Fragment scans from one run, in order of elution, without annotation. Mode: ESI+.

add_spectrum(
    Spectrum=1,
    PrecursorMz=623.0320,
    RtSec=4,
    peaks={455.9865: 19.7, 476.0009: 24.0, 477.9918: 28.4, 540.0039: 82.4, 558.0135: 16.4, 623.0276: 100.0}
)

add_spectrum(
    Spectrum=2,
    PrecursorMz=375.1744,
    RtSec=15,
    peaks={83.0284: 34.5, 88.0527: 7.2, 98.0733: 11.9, 116.0421: 20.2, 116.0787: 47.0, 127.0444: 9.5, 158.0794: 100.0, 159.0855: 8.8, 169.9460: 8.9, 186.1043: 8.8}
)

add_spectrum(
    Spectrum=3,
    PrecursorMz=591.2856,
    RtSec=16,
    peaks={98.0726: 6.7, 116.0416: 6.9, 116.0786: 22.0, 158.0789: 56.1, 159.0834: 8.1, 185.9162: 8.2, 398.1957: 9.8, 434.2074: 9.3, 573.2784: 15.5, 591.2844: 100.0}
)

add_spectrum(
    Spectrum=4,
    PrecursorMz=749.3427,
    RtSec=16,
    peaks={83.0281: 4.0, 116.0780: 19.3, 158.0793: 42.2, 434.2099: 6.4, 573.2756: 24.6, 574.2786: 8.3, 591.2845: 100.0, 592.2864: 39.8, 593.2870: 5.5, 749.3414: 75.5}
)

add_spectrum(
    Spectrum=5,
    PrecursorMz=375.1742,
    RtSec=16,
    peaks={83.0294: 22.4, 115.0472: 5.3, 116.0434: 18.1, 116.0787: 22.8, 158.0799: 100.0, 159.0826: 7.1, 186.1020: 10.0, 210.0060: 5.6, 220.0178: 8.0, 296.1451: 5.2}
)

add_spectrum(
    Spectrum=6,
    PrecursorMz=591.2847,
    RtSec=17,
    peaks={116.0414: 8.8, 116.0783: 25.1, 158.0797: 68.8, 159.0819: 6.5, 186.1049: 6.1, 398.1971: 7.6, 434.2084: 12.3, 573.2760: 14.3, 574.2800: 6.7, 591.2844: 100.0}
)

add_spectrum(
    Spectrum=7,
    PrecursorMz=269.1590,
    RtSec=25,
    peaks={93.0409: 7.9, 94.0369: 5.6, 110.0366: 8.8, 110.0678: 15.0, 119.0323: 5.3, 132.1001: 6.2, 135.0292: 5.8, 136.0618: 7.7, 137.0446: 100.0, 152.0555: 17.8}
)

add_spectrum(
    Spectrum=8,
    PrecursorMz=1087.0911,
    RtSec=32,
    peaks={166.0854: 11.9, 922.0065: 100.0, 923.0190: 14.0, 924.0170: 4.2}
)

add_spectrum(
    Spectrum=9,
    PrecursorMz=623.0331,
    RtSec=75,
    peaks={249.8999: 20.3, 286.9459: 16.9, 334.9447: 17.6, 342.1921: 16.3, 413.9760: 20.6, 456.9854: 18.4, 475.9951: 15.8, 540.0037: 79.5, 558.0176: 22.6, 623.0270: 100.0}
)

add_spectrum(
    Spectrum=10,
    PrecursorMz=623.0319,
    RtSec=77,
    peaks={157.0474: 9.5, 312.1284: 9.4, 330.1526: 9.7, 413.9704: 10.8, 415.9828: 11.2, 455.9784: 15.1, 477.9807: 14.0, 539.9978: 42.2, 558.0330: 12.4, 623.0291: 100.0}
)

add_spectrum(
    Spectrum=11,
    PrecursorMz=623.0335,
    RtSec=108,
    peaks={392.0082: 16.9, 415.9754: 13.3, 475.9981: 17.5, 477.9861: 19.0, 529.5471: 12.9, 540.0062: 100.0, 541.0609: 15.3, 558.0491: 19.1, 559.0135: 15.7, 623.0294: 74.2}
)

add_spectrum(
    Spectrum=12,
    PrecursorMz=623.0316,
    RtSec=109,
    peaks={309.9459: 20.0, 331.9541: 25.6, 393.9637: 30.9, 413.9698: 27.4, 455.9933: 26.5, 476.0171: 21.8, 477.9918: 37.7, 540.0027: 55.1, 609.0314: 17.5, 623.0309: 100.0}
)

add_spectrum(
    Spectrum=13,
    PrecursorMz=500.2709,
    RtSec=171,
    peaks={84.0817: 16.9, 129.0988: 100.0, 159.0714: 14.0, 195.1100: 38.3, 197.1250: 17.1, 222.1228: 30.6, 240.1317: 69.0, 243.1299: 38.5, 351.1691: 34.1, 369.1740: 34.1}
)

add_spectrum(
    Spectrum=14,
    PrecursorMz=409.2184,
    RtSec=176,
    peaks={110.0715: 15.2, 129.1007: 49.3, 166.0845: 15.2, 172.0572: 17.1, 199.0706: 12.1, 201.1208: 100.0, 217.0826: 17.8, 259.1276: 14.6, 268.1622: 15.1, 323.1379: 19.5}
)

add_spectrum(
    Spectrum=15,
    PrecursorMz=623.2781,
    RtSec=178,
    peaks={129.0999: 67.1, 203.1024: 100.0, 217.0850: 42.4, 235.1198: 33.6, 244.0931: 34.2, 331.9528: 28.0, 332.1385: 30.7, 393.9654: 28.4, 524.7972: 34.2, 540.0049: 30.5}
)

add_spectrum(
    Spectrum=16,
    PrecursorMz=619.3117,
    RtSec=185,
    peaks={86.0951: 55.1, 127.0862: 37.6, 182.0847: 37.6, 187.1031: 45.5, 201.1212: 100.0, 212.1137: 39.0, 227.1050: 40.4, 359.1147: 35.6, 398.1513: 42.1, 558.0073: 40.4}
)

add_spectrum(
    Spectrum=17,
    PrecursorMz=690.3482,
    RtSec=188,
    peaks={157.1319: 25.5, 169.0989: 17.6, 251.1064: 34.6, 268.1277: 25.6, 338.1360: 23.8, 399.1688: 16.8, 435.1888: 100.0, 436.2037: 18.5, 506.2200: 23.3, 690.3438: 22.8}
)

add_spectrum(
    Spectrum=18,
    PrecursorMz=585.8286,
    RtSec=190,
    peaks={129.1002: 39.8, 229.1169: 17.7, 229.1529: 17.0, 292.1612: 14.9, 440.2403: 15.9, 477.2618: 18.0, 518.2586: 16.8, 526.2927: 28.7, 583.2667: 15.6, 585.8244: 100.0}
)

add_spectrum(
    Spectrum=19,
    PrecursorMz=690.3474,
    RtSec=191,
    peaks={129.1001: 14.0, 185.1294: 13.4, 201.1217: 15.9, 229.1135: 13.4, 233.0921: 16.2, 268.1201: 19.9, 422.2365: 14.6, 435.1899: 100.0, 436.1861: 22.4, 688.3497: 20.1}
)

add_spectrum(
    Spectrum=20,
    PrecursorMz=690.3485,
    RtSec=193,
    peaks={185.1266: 25.8, 251.1062: 20.3, 256.1623: 14.0, 268.1239: 10.8, 435.1905: 100.0, 436.1972: 16.9, 437.1894: 13.3, 470.2129: 9.3, 506.2291: 15.6, 690.3506: 14.3}
)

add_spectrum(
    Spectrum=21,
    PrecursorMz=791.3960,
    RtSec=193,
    peaks={173.0901: 9.9, 268.1286: 14.3, 286.1725: 13.8, 338.1459: 10.9, 357.2152: 11.1, 417.1764: 12.9, 430.1576: 9.4, 435.1888: 100.0, 436.1956: 19.8, 506.2299: 13.1}
)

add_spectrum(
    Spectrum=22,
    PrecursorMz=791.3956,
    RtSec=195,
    peaks={173.0900: 9.8, 268.1284: 10.9, 286.1374: 7.8, 286.1785: 14.8, 357.2189: 8.6, 435.1908: 100.0, 436.1935: 25.3, 437.1864: 10.5, 506.2275: 17.3, 791.3983: 18.3}
)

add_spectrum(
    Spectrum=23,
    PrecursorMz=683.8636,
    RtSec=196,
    peaks={129.0994: 11.9, 215.1394: 9.4, 230.1150: 14.5, 439.2668: 9.4, 471.2574: 10.4, 483.2114: 9.1, 620.9685: 9.2, 674.3556: 10.1, 675.3741: 11.4, 683.8567: 100.0}
)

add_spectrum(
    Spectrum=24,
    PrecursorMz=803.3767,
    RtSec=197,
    peaks={415.2528: 62.4, 424.2156: 46.6, 472.2759: 48.5, 555.2043: 35.1, 559.3065: 34.2, 573.2164: 33.4, 668.2855: 100.0, 669.2882: 30.0, 686.2983: 71.4, 803.3754: 93.8}
)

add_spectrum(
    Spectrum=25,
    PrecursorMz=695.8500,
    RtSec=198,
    peaks={215.1384: 43.8, 216.0976: 23.6, 244.0931: 100.0, 351.2005: 21.4, 357.1761: 67.0, 358.1790: 26.9, 497.2354: 28.5, 613.3257: 40.9, 674.3383: 25.8, 695.8428: 57.0}
)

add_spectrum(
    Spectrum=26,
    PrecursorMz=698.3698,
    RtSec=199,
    peaks={155.0789: 38.9, 215.1373: 36.0, 244.0881: 35.8, 252.1331: 100.0, 323.2058: 30.7, 351.2025: 42.5, 357.1779: 39.2, 564.2388: 27.0, 567.2736: 34.1, 698.3745: 99.1}
)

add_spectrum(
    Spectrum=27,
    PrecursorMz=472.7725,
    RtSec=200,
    peaks={132.1000: 20.8, 201.1207: 51.5, 229.1157: 23.3, 229.1536: 100.0, 230.0768: 36.0, 231.0970: 20.0, 243.1676: 39.2, 317.1866: 22.0, 343.1608: 31.2, 389.7240: 16.3}
)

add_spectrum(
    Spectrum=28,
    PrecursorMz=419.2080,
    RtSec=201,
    peaks={113.0682: 32.8, 114.0547: 29.7, 120.0787: 100.0, 143.1160: 60.0, 150.0581: 26.3, 166.0855: 52.1, 171.1119: 32.8, 187.1420: 95.6, 201.1224: 24.0, 215.1375: 27.7}
)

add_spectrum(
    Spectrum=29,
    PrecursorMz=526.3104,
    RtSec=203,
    peaks={120.0809: 15.5, 136.0741: 16.1, 187.1064: 100.0, 197.1234: 14.5, 211.1405: 22.8, 213.0780: 13.7, 226.1152: 13.1, 229.1505: 16.1, 245.0795: 12.0, 415.2231: 13.6}
)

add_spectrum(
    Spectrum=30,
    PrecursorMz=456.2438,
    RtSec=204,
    peaks={129.1003: 34.0, 155.0827: 21.1, 173.1248: 23.1, 200.1364: 24.7, 201.1234: 19.3, 226.0795: 43.1, 228.1330: 21.6, 229.1535: 66.3, 297.1526: 100.0, 311.1690: 42.4}
)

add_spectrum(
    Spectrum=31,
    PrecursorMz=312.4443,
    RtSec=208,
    peaks={110.0695: 71.6, 120.0783: 79.2, 129.1015: 51.7, 156.0749: 100.0, 157.1080: 35.9, 225.1685: 47.0, 231.1221: 51.1, 242.1969: 61.1, 270.1935: 67.9, 284.1244: 34.1}
)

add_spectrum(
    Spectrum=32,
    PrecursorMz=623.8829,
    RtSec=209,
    peaks={129.1033: 5.2, 156.0795: 8.5, 226.1198: 4.0, 229.1541: 4.4, 488.2671: 4.1, 563.2278: 3.9, 604.2872: 3.9, 622.0248: 100.0, 622.3436: 4.1, 623.8831: 23.2}
)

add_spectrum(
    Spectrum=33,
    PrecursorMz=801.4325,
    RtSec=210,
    peaks={129.1034: 10.5, 169.1003: 8.1, 207.0950: 8.1, 233.1452: 7.6, 310.2097: 10.5, 429.2272: 8.1, 521.2202: 8.9, 557.2473: 8.1, 670.3445: 33.4, 801.4332: 100.0}
)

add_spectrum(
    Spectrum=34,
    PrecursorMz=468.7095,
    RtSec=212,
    peaks={129.1008: 51.3, 130.0637: 26.0, 132.0792: 18.3, 159.0895: 100.0, 170.0582: 62.2, 171.0640: 18.0, 190.0670: 27.2, 240.1324: 27.4, 260.1956: 23.9, 460.1959: 20.4}
)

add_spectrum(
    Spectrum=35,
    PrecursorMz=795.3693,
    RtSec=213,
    peaks={169.0949: 24.2, 280.1644: 15.3, 300.1352: 43.0, 384.1884: 43.5, 435.2036: 15.5, 463.1980: 18.1, 471.2557: 47.8, 580.2827: 100.0, 581.2831: 30.9, 795.3644: 21.7}
)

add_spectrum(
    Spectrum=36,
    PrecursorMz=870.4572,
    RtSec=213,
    peaks={398.1706: 37.5, 467.4273: 14.4, 497.2358: 14.6, 622.2898: 12.2, 628.3250: 100.0, 629.3309: 43.8, 640.2984: 31.0, 722.3491: 14.1, 739.3588: 27.8, 870.4584: 71.4}
)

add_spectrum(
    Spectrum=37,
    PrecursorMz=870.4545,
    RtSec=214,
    peaks={398.1646: 35.6, 497.2344: 15.8, 622.2845: 16.2, 628.3286: 100.0, 629.3330: 30.0, 640.2885: 17.6, 739.3621: 38.2, 740.3503: 15.3, 852.4742: 13.6, 870.4498: 78.0}
)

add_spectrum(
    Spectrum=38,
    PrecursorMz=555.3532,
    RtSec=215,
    peaks={129.1010: 12.4, 147.1124: 11.9, 218.1514: 10.4, 229.1527: 13.0, 258.1454: 21.1, 295.1602: 7.9, 331.2418: 10.2, 496.3546: 11.7, 553.2994: 13.3, 555.3541: 100.0}
)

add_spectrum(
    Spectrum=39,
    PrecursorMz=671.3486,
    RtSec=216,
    peaks={187.1407: 35.4, 199.1045: 28.7, 200.1066: 14.6, 201.1217: 19.8, 217.1582: 14.6, 227.1028: 100.0, 229.1183: 14.0, 229.1515: 15.2, 326.1728: 64.9, 443.2479: 87.5}
)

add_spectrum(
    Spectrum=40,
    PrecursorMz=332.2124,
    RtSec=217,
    peaks={110.0701: 44.0, 120.0789: 18.7, 129.0986: 12.9, 166.0601: 18.6, 181.1065: 20.0, 207.1230: 18.8, 209.1030: 28.7, 235.1187: 100.0, 306.1505: 25.9, 322.1891: 11.5}
)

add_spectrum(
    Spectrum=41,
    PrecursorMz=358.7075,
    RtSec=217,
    peaks={120.0791: 21.1, 173.1277: 100.0, 185.1004: 20.8, 194.1300: 15.0, 195.1129: 26.7, 237.1360: 39.7, 254.1604: 42.1, 255.1637: 13.3, 259.1574: 10.6, 263.1411: 20.3}
)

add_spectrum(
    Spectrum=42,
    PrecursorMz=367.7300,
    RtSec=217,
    peaks={110.0706: 29.2, 157.1319: 42.8, 162.1006: 16.1, 166.0605: 29.6, 181.1066: 17.1, 207.1213: 24.9, 235.1186: 100.0, 284.1266: 23.5, 306.1566: 47.2, 355.2788: 24.6}
)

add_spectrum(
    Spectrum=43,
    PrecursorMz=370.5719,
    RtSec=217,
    peaks={110.0704: 32.3, 132.1015: 27.6, 155.0812: 39.3, 157.1295: 37.9, 235.1187: 100.0, 242.1939: 37.1, 270.1896: 40.0, 284.1222: 37.2, 306.1514: 27.7, 355.2796: 49.6}
)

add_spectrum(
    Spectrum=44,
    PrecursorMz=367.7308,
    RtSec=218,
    peaks={86.0958: 8.7, 110.0685: 18.9, 157.1310: 22.8, 166.0595: 11.5, 181.1063: 9.2, 207.1233: 9.7, 209.1008: 15.2, 235.1178: 100.0, 236.1209: 6.9, 306.1534: 16.1}
)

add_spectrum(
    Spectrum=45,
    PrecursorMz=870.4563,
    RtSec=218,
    peaks={398.1667: 51.2, 399.1718: 12.5, 497.2359: 35.8, 622.2814: 10.3, 628.3292: 100.0, 629.3314: 40.7, 640.2980: 29.5, 721.3547: 18.2, 739.3605: 36.3, 870.4542: 73.0}
)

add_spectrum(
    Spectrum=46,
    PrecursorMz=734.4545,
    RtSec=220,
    peaks={166.0583: 25.7, 207.1232: 22.0, 235.1169: 55.5, 419.2430: 63.8, 453.2841: 22.6, 490.2756: 64.7, 550.3347: 100.0, 551.3372: 22.0, 603.3608: 41.5, 734.4525: 65.2}
)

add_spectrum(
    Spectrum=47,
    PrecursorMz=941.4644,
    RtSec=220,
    peaks={183.1462: 9.7, 374.2042: 23.3, 503.2477: 23.8, 531.2048: 13.6, 574.3174: 13.9, 703.3642: 13.1, 741.3479: 100.0, 742.3457: 51.1, 743.3510: 14.4, 941.4606: 57.7}
)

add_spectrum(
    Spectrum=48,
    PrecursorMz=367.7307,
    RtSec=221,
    peaks={86.0947: 15.1, 110.0693: 19.3, 157.1315: 26.5, 166.0595: 19.7, 181.1064: 10.9, 207.1234: 15.1, 209.1027: 17.4, 235.1182: 100.0, 236.1228: 9.2, 306.1566: 18.8}
)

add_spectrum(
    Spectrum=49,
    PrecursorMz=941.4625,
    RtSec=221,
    peaks={211.1449: 11.8, 374.2073: 9.8, 503.2501: 16.7, 531.1997: 17.4, 574.3254: 13.8, 703.3635: 14.4, 741.3411: 100.0, 742.3469: 48.3, 743.3516: 19.5, 941.4586: 66.1}
)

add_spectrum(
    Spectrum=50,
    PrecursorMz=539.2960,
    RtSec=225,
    peaks={86.0938: 85.3, 110.0691: 100.0, 120.0792: 58.7, 132.1002: 45.7, 136.0745: 40.0, 215.1377: 50.3, 216.0935: 61.8, 245.1826: 39.2, 265.1151: 46.8, 293.1107: 69.0}
)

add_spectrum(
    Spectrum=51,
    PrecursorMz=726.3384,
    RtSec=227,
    peaks={129.1005: 8.1, 185.1616: 4.6, 294.1807: 7.2, 471.2044: 4.4, 472.2044: 4.8, 542.2341: 8.3, 543.2394: 6.9, 698.2791: 4.0, 724.3525: 5.9, 726.3362: 100.0}
)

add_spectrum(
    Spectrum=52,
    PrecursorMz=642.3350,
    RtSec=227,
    peaks={120.0772: 9.5, 197.1276: 19.4, 229.1165: 17.2, 297.1590: 15.6, 308.1379: 11.1, 325.1612: 9.6, 326.1428: 10.7, 456.2503: 16.2, 639.3128: 13.4, 642.3318: 100.0}
)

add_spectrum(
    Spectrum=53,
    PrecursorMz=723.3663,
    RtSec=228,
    peaks={185.1631: 75.8, 213.1590: 93.0, 229.1544: 17.9, 300.1870: 23.7, 316.1141: 26.9, 429.1953: 29.9, 558.2427: 19.4, 710.8703: 17.7, 717.3610: 21.3, 723.3648: 100.0}
)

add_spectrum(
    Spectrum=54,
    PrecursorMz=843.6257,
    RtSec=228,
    peaks={455.2448: 11.7, 477.2030: 9.8, 611.3226: 10.2, 654.3359: 11.3, 713.3555: 10.8, 815.6273: 10.2, 838.8647: 10.3, 841.3499: 14.1, 841.4774: 17.3, 843.6250: 100.0}
)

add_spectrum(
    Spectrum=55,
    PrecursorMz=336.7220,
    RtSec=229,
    peaks={110.0672: 15.5, 132.0991: 28.3, 169.1102: 16.8, 188.0676: 17.5, 197.1014: 18.2, 214.1272: 24.8, 282.1913: 26.5, 299.2170: 100.0, 300.2192: 16.4, 327.2133: 27.0}
)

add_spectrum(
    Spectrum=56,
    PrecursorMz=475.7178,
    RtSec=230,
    peaks={136.0751: 24.8, 159.0909: 65.9, 160.0888: 17.5, 201.1233: 100.0, 215.1371: 49.6, 229.1189: 44.5, 229.1527: 46.3, 245.1850: 34.4, 263.1382: 32.6, 285.0839: 19.9}
)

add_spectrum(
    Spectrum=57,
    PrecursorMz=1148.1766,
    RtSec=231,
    peaks={672.3604: 2.7, 744.3918: 2.1, 748.3571: 2.2, 808.2919: 2.2, 875.3550: 2.2, 993.2917: 2.0, 1138.3304: 2.0, 1143.4976: 2.2, 1145.6545: 2.4, 1148.1774: 100.0}
)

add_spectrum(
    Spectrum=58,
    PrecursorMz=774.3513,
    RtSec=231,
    peaks={201.1225: 20.4, 231.0594: 27.6, 273.0756: 20.8, 370.0851: 17.8, 388.0968: 63.7, 389.0967: 19.2, 473.1851: 26.4, 501.1812: 100.0, 572.2251: 40.7, 643.2609: 18.9}
)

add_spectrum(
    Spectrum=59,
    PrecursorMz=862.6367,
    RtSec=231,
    peaks={860.8856: 49.6, 861.1337: 100.0, 862.6320: 8.6}
)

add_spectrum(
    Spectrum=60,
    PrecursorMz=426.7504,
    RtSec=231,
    peaks={120.0805: 15.8, 129.1011: 13.2, 223.1048: 11.9, 225.0978: 24.5, 235.1062: 100.0, 312.1179: 9.9, 338.1821: 13.9, 368.6629: 18.6, 395.1954: 10.4, 425.2111: 9.4}
)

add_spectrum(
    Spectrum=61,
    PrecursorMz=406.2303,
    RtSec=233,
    peaks={86.0944: 25.1, 120.0820: 27.7, 127.0850: 52.2, 132.0997: 65.5, 155.0797: 100.0, 195.1453: 28.5, 197.1283: 27.8, 211.1041: 41.1, 252.1380: 31.5, 336.1200: 25.6}
)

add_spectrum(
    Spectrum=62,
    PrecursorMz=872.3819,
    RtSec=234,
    peaks={491.2363: 1.1, 843.3538: 2.3, 843.6191: 3.6, 843.6821: 1.1, 843.8780: 2.2, 844.1193: 2.2, 844.6201: 1.3, 864.9323: 1.0, 866.5760: 1.1, 872.3810: 100.0}
)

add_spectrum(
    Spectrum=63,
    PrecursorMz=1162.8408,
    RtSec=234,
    peaks={708.3674: 7.1, 920.3656: 5.6, 1124.2690: 5.2, 1124.5729: 5.7, 1124.8829: 5.4, 1137.4891: 7.8, 1146.4474: 5.1, 1148.1697: 5.1, 1148.4890: 8.5, 1162.8486: 100.0}
)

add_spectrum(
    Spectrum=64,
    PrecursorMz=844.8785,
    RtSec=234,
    peaks={843.1229: 44.5, 843.3735: 100.0, 844.8727: 8.9}
)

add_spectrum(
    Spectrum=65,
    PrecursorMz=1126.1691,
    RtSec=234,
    peaks={1122.5078: 3.3, 1122.5703: 4.6, 1123.8356: 53.3, 1124.1654: 95.7, 1124.4952: 100.0, 1124.6172: 4.6, 1126.1572: 7.3}
)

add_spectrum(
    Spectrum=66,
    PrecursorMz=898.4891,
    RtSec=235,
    peaks={339.1590: 6.3, 438.2371: 16.7, 439.2320: 8.5, 525.2656: 9.1, 654.3091: 21.4, 655.3063: 7.0, 754.4335: 19.0, 767.3924: 26.0, 768.3981: 7.6, 898.4871: 100.0}
)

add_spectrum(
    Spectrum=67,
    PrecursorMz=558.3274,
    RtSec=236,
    peaks={120.0795: 26.0, 173.0897: 35.4, 173.1246: 23.5, 223.1078: 28.3, 243.1309: 33.2, 251.0968: 25.2, 302.1312: 100.0, 332.1562: 36.5, 387.2240: 23.1, 415.2474: 25.5}
)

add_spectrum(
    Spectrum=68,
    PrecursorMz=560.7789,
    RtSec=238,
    peaks={136.0752: 20.7, 223.1082: 97.1, 231.1691: 32.9, 251.1001: 100.0, 332.1643: 21.9, 370.1739: 25.3, 380.1461: 90.8, 398.1639: 59.1, 493.2312: 25.6, 497.2394: 20.7}
)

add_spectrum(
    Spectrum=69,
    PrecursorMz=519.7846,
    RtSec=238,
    peaks={84.0424: 28.8, 120.0787: 100.0, 132.0996: 34.8, 136.0733: 25.9, 229.1493: 22.5, 235.1169: 28.4, 243.1706: 31.1, 279.1715: 57.2, 388.1499: 27.1, 477.2471: 26.1}
)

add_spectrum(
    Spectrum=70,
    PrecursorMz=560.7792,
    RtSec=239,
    peaks={132.1001: 15.5, 223.1064: 100.0, 231.1693: 28.4, 251.0998: 45.8, 270.1098: 13.6, 287.1369: 32.9, 380.1447: 79.3, 398.1655: 59.7, 493.2293: 22.0, 497.2351: 18.9}
)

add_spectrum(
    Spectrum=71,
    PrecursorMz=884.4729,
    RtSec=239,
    peaks={398.1669: 41.1, 399.1684: 17.0, 497.2315: 24.4, 622.2891: 25.8, 623.2791: 16.4, 642.3483: 76.4, 643.3387: 28.9, 721.3492: 25.3, 739.3611: 39.8, 884.4746: 100.0}
)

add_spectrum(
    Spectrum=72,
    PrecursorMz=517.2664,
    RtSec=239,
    peaks={86.0934: 11.4, 120.0791: 100.0, 132.1044: 32.5, 136.0734: 12.2, 215.1372: 14.6, 235.1175: 22.0, 241.0814: 15.8, 279.1700: 44.8, 388.1500: 18.6, 398.1707: 16.2}
)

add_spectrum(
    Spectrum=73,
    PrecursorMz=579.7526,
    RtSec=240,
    peaks={259.1338: 6.1, 451.1792: 6.1, 465.1757: 18.8, 473.6693: 7.0, 500.2118: 13.4, 514.1934: 6.5, 522.5450: 7.3, 523.2094: 24.4, 523.7157: 12.9, 579.7524: 100.0}
)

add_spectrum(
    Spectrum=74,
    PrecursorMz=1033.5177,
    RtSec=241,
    peaks={610.3073: 4.7, 618.2720: 4.8, 628.3269: 34.4, 629.3332: 13.3, 741.4210: 7.1, 742.4145: 8.2, 803.3563: 15.4, 902.4226: 16.0, 903.4350: 10.9, 1033.5182: 100.0}
)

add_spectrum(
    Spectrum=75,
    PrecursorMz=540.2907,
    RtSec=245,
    peaks={159.0949: 34.4, 173.1260: 90.8, 215.1370: 27.6, 229.1522: 32.1, 263.1383: 100.0, 264.1394: 67.5, 277.1144: 33.1, 297.1527: 28.3, 407.2209: 31.6, 453.2455: 49.2}
)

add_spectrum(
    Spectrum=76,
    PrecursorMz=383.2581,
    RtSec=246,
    peaks={83.0491: 41.7, 113.0577: 8.4, 127.0731: 12.5, 158.1183: 8.1, 186.1497: 13.2, 246.1671: 9.6, 300.2152: 11.5, 304.2089: 100.0, 304.7090: 41.7, 346.2168: 8.2}
)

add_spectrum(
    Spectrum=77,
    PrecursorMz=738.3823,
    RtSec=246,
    peaks={120.0801: 18.8, 215.1009: 22.0, 229.1491: 18.9, 276.1324: 18.9, 279.1706: 15.6, 314.1556: 18.6, 332.1627: 22.0, 366.2023: 12.1, 463.2550: 100.0, 464.2546: 37.5}
)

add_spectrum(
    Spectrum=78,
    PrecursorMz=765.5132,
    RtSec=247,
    peaks={434.3174: 57.0, 435.3200: 17.1, 546.3603: 100.0, 547.3658: 22.2, 574.3884: 14.4, 592.4017: 16.3, 607.4101: 50.1, 704.4629: 61.7, 705.4564: 25.0, 765.5164: 16.0}
)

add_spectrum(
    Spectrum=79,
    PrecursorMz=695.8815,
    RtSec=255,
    peaks={129.0995: 49.9, 240.0986: 34.5, 258.1059: 100.0, 357.1768: 83.8, 393.2479: 49.2, 428.2126: 61.9, 527.2842: 57.7, 563.8083: 44.3, 613.3461: 31.1, 614.3113: 23.8}
)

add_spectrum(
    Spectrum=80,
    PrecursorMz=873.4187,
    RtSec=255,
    peaks={388.1040: 21.0, 473.1902: 12.4, 501.1826: 92.3, 502.2043: 12.9, 572.2194: 100.0, 573.2130: 31.5, 643.2537: 71.5, 644.2607: 18.3, 656.2330: 11.0, 756.3445: 19.5}
)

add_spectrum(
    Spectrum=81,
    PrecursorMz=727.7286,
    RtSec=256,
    peaks={120.0768: 13.7, 187.1432: 100.0, 187.1989: 17.2, 201.1203: 22.4, 215.1392: 69.2, 329.1915: 13.7, 332.1408: 17.3, 542.0053: 14.7, 592.8636: 16.2, 727.7241: 31.1}
)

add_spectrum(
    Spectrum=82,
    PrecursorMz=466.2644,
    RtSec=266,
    peaks={120.0800: 14.7, 132.1044: 15.0, 159.0907: 100.0, 187.1036: 16.2, 272.1743: 32.2, 300.1712: 15.9, 312.1670: 21.4, 314.1920: 17.3, 355.1710: 17.3, 373.1891: 24.1}
)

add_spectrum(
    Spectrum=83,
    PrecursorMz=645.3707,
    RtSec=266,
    peaks={120.0777: 11.2, 199.1795: 10.9, 211.1475: 9.3, 229.1510: 50.6, 301.1159: 8.8, 370.1726: 10.9, 468.7667: 7.9, 486.6976: 8.5, 580.3147: 8.6, 645.3699: 100.0}
)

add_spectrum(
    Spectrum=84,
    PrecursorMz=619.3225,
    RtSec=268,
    peaks={120.0781: 32.4, 199.1758: 17.5, 205.0901: 17.2, 284.1089: 18.2, 302.1515: 100.0, 303.1551: 16.6, 360.1517: 18.1, 393.9712: 17.7, 477.9753: 25.2, 540.0016: 31.9}
)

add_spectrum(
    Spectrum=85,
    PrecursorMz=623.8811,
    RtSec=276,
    peaks={84.0791: 3.3, 86.1123: 4.0, 185.1584: 3.7, 187.1395: 4.6, 215.1369: 11.9, 328.6797: 3.2, 505.5435: 3.7, 612.9444: 3.8, 621.6146: 3.6, 622.0284: 100.0}
)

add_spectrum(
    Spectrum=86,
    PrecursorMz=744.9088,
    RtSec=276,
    peaks={218.0931: 12.4, 333.1203: 24.7, 417.2482: 16.2, 564.3114: 16.1, 742.3657: 24.5, 742.5536: 21.2, 742.7540: 15.7, 742.8618: 100.0, 742.9865: 24.0, 743.3662: 58.2}
)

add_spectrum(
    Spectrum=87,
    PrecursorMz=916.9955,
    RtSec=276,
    peaks={523.6425: 69.5, 575.8765: 64.3, 622.0204: 94.7, 631.3461: 75.5, 677.3275: 68.9, 767.1220: 65.6, 798.5171: 72.9, 861.8903: 75.5, 868.9428: 68.9, 917.0038: 100.0}
)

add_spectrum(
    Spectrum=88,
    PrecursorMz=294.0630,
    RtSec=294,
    peaks={122.9997: 9.7, 128.0607: 4.2, 129.0682: 20.1, 130.0705: 5.3, 158.9758: 100.0, 159.9780: 13.0, 160.9727: 70.7, 161.9739: 6.7, 162.9700: 12.3, 205.1006: 4.7}
)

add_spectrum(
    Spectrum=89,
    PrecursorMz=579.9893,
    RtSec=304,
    peaks={160.9700: 9.6, 243.0225: 9.9, 275.0388: 100.0, 277.0390: 32.4, 345.2643: 10.6, 432.7312: 11.8, 486.1488: 10.0, 520.2319: 11.8, 522.2772: 12.3, 547.1026: 10.5}
)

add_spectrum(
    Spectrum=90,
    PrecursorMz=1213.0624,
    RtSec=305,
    peaks={160.9697: 6.6, 191.0716: 6.5, 222.1496: 7.2, 275.0368: 100.0, 276.0407: 13.0, 277.0320: 70.1, 292.0655: 7.3, 294.0622: 14.0, 922.0076: 29.6, 1172.3087: 6.0}
)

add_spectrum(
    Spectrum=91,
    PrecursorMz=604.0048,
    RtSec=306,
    peaks={106.0462: 8.1, 137.0976: 7.4, 184.0690: 8.7, 275.0381: 100.0, 276.0512: 13.3, 277.0339: 18.2, 278.0431: 10.8, 284.8679: 7.3, 304.1327: 7.5, 452.9566: 7.3}
)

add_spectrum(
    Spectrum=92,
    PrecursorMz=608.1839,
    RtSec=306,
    peaks={129.0673: 21.8, 158.9734: 56.5, 160.9729: 39.3, 162.9718: 14.6, 170.0988: 11.4, 275.0375: 100.0, 276.0408: 16.4, 277.0346: 50.0, 278.0399: 15.6, 357.1507: 9.7}
)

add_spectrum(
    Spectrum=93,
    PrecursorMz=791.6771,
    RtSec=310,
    peaks={134.9975: 9.5, 167.0662: 10.8, 485.3708: 10.5, 603.5449: 35.7, 604.5462: 31.2, 605.5493: 100.0, 606.5610: 40.4, 607.5535: 10.8, 711.3751: 10.3, 751.0783: 11.2}
)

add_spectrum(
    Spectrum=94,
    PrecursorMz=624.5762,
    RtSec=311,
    peaks={249.1595: 6.8, 275.0360: 8.5, 277.0374: 17.1, 279.0284: 8.3, 308.0791: 16.4, 492.7335: 9.2, 574.5598: 8.5, 616.2922: 7.6, 622.0267: 100.0, 623.0327: 23.1}
)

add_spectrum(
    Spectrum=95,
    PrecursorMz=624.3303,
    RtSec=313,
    peaks={163.1487: 6.5, 277.0333: 13.3, 490.3220: 6.1, 550.6046: 7.0, 557.3179: 6.2, 577.8220: 6.9, 578.5776: 5.7, 616.3153: 9.4, 622.0305: 100.0, 622.1138: 9.0}
)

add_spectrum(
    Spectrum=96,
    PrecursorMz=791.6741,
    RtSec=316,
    peaks={184.0712: 11.6, 584.3728: 8.9, 603.5372: 36.1, 604.5444: 24.3, 605.5471: 100.0, 606.5515: 29.5, 653.0323: 9.4, 663.1156: 9.6, 785.0701: 9.8, 791.6661: 13.2}
)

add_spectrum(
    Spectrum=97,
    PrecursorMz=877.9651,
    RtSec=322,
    peaks={201.1204: 36.1, 216.0968: 41.1, 295.1633: 68.5, 382.1971: 46.6, 495.2779: 38.8, 721.3762: 39.9, 777.9168: 100.0, 778.4193: 59.8, 778.9233: 43.8, 793.4496: 46.3}
)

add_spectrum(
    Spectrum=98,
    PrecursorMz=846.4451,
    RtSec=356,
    peaks={86.1039: 8.3, 119.0833: 20.9, 133.0620: 8.9, 281.1396: 10.0, 282.1425: 11.0, 295.1130: 11.1, 415.2098: 76.1, 416.2185: 14.8, 437.1931: 100.0, 843.8668: 10.2}
)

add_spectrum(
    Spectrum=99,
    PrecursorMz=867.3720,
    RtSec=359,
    peaks={184.0764: 3.9, 253.1223: 3.6, 437.1877: 6.3, 453.1674: 100.0, 454.1712: 25.5, 455.1590: 4.4, 455.2151: 4.5, 456.1724: 4.3, 605.5435: 13.3, 666.1749: 3.7}
)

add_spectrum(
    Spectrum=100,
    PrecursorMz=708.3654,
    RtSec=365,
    peaks={130.0271: 8.0, 135.0766: 8.0, 275.0364: 9.1, 280.2697: 14.6, 297.3060: 7.5, 382.2648: 7.6, 437.1889: 100.0, 438.1993: 26.6, 439.1991: 13.7, 447.6690: 10.5}
)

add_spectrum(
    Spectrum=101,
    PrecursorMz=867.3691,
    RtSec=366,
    peaks={453.1656: 100.0, 454.1705: 25.2, 455.1663: 10.8}
)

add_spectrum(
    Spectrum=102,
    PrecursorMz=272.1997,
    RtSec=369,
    peaks={159.0668: 100.0, 160.0680: 29.6, 172.0739: 62.4, 173.0802: 23.6, 184.0730: 80.0, 185.0789: 24.5, 186.0901: 15.9, 190.9623: 12.2, 191.0551: 13.1, 272.1978: 95.1}
)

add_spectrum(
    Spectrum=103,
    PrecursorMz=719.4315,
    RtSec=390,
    peaks={104.1043: 10.6, 120.0814: 6.7, 184.0716: 100.0, 253.1184: 11.2, 268.2257: 15.4, 339.2597: 12.1, 521.0764: 7.0, 575.5057: 6.8, 577.5210: 20.0, 595.2073: 6.9}
)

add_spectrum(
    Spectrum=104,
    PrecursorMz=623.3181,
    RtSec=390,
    peaks={129.1007: 42.2, 135.1121: 45.9, 283.0141: 100.0, 289.2455: 41.7, 337.1038: 41.1, 339.2914: 71.0, 363.2841: 95.8, 364.2829: 44.2, 481.2349: 44.5, 540.9948: 43.9}
)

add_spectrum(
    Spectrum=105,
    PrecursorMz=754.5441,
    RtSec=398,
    peaks={184.0775: 9.6, 282.2773: 16.0, 361.2712: 45.3, 362.2774: 18.7, 363.2793: 8.1, 382.2708: 22.1, 392.2878: 14.0, 467.3661: 9.0, 495.3544: 19.5, 754.5411: 100.0}
)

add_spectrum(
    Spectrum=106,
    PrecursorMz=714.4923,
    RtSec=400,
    peaks={184.0752: 16.7, 252.2654: 9.2, 265.9888: 9.1, 266.2802: 11.5, 282.2776: 100.0, 283.2815: 25.2, 301.1732: 8.6, 319.0800: 9.6, 473.0907: 8.8, 576.5137: 11.3}
)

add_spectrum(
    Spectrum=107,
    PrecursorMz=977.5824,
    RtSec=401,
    peaks={313.2766: 27.1, 314.2756: 13.1, 339.2860: 15.8, 436.2744: 18.1, 437.2745: 6.3, 454.2917: 100.0, 455.2922: 35.6, 496.3393: 27.7, 497.3412: 10.3, 899.0137: 8.1}
)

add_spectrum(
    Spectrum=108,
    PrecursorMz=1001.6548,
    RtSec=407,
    peaks={184.0720: 77.6, 185.0781: 4.7, 339.2811: 7.0, 480.3058: 3.1, 522.3528: 100.0, 523.3600: 27.6, 524.3599: 3.9, 544.3375: 6.7, 545.3358: 6.6}
)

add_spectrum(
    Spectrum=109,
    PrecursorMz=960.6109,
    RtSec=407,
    peaks={339.2887: 100.0, 339.3579: 4.9, 340.2869: 11.4, 341.3009: 6.7, 462.2908: 5.6, 480.3051: 22.1, 522.3540: 15.2, 544.3347: 29.3, 545.3369: 14.9, 546.3564: 5.8}
)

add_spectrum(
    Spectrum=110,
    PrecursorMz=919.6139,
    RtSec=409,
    peaks={339.2864: 19.8, 397.2688: 16.3, 422.3030: 8.3, 440.3131: 100.0, 441.3157: 23.0, 462.2985: 33.5, 480.3068: 98.6, 481.3134: 42.4, 482.3630: 8.4, 655.5562: 6.4}
)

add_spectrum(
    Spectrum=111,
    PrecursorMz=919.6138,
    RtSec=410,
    peaks={339.2888: 40.4, 397.2689: 15.3, 438.2976: 28.6, 440.3130: 100.0, 441.3179: 13.2, 462.2962: 37.8, 480.3093: 97.8, 481.3090: 31.5, 482.3589: 61.3, 483.3717: 13.8}
)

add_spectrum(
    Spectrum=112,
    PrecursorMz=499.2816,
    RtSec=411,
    peaks={104.1072: 10.9, 184.0735: 17.6, 339.2900: 17.4, 361.2685: 9.2, 459.2487: 100.0, 475.2141: 29.3, 476.2095: 8.7, 482.3546: 16.6, 496.3358: 15.4, 497.3432: 9.2}
)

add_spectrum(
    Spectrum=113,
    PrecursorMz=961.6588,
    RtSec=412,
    peaks={104.1060: 7.7, 184.0739: 6.0, 438.2962: 9.6, 480.3044: 12.3, 482.3573: 51.3, 483.3608: 17.3, 504.3430: 4.7, 522.3530: 100.0, 523.3582: 33.2, 524.3622: 6.2}
)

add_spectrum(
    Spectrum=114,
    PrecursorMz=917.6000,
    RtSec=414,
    peaks={104.1044: 7.3, 339.2910: 26.0, 438.2936: 14.7, 439.2966: 6.8, 480.3424: 100.0, 481.3467: 17.6, 482.2599: 6.3, 482.3579: 75.8, 483.3661: 14.2, 544.3236: 6.7}
)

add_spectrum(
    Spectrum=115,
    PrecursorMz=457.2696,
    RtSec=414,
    peaks={133.0564: 3.8, 176.9899: 27.3, 177.0372: 4.4, 241.1901: 3.8, 266.2851: 6.9, 305.2393: 4.0, 417.2344: 100.0, 418.2441: 8.7, 442.2805: 3.8, 451.2073: 13.0}
)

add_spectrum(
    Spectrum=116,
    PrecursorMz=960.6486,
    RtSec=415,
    peaks={99.0473: 6.5, 103.0507: 6.8, 104.1034: 6.4, 438.2931: 20.1, 480.3404: 30.7, 482.3474: 6.4, 482.3828: 7.4, 522.3526: 100.0, 523.3590: 28.2, 544.3398: 12.3}
)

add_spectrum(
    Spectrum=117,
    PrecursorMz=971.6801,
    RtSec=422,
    peaks={104.1132: 5.0, 264.2664: 6.2, 464.3121: 9.1, 506.3275: 6.9, 507.3225: 4.3, 508.3733: 100.0, 509.3789: 30.4, 510.3573: 10.1, 511.3567: 5.7, 630.6108: 7.9}
)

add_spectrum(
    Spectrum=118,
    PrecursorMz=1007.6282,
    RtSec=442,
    peaks={104.1044: 4.1, 184.0717: 6.4, 341.3032: 11.3, 464.3132: 5.6, 482.3213: 28.2, 483.3243: 5.6, 504.3058: 3.7, 524.3686: 100.0, 525.3721: 34.5, 526.3707: 6.6}
)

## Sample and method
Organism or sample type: Homo sapiens
Instrument: maXis
Sample: clinical group: cystic fibrosis; extract: ethyl acetate and methanol; method: Bruker maXis Impact II, C18 reversed-phase LC-MS/MS; material: sputum
Title: Longitudinal CF Sputum Samples
Keywords: Cystic Fibrosis
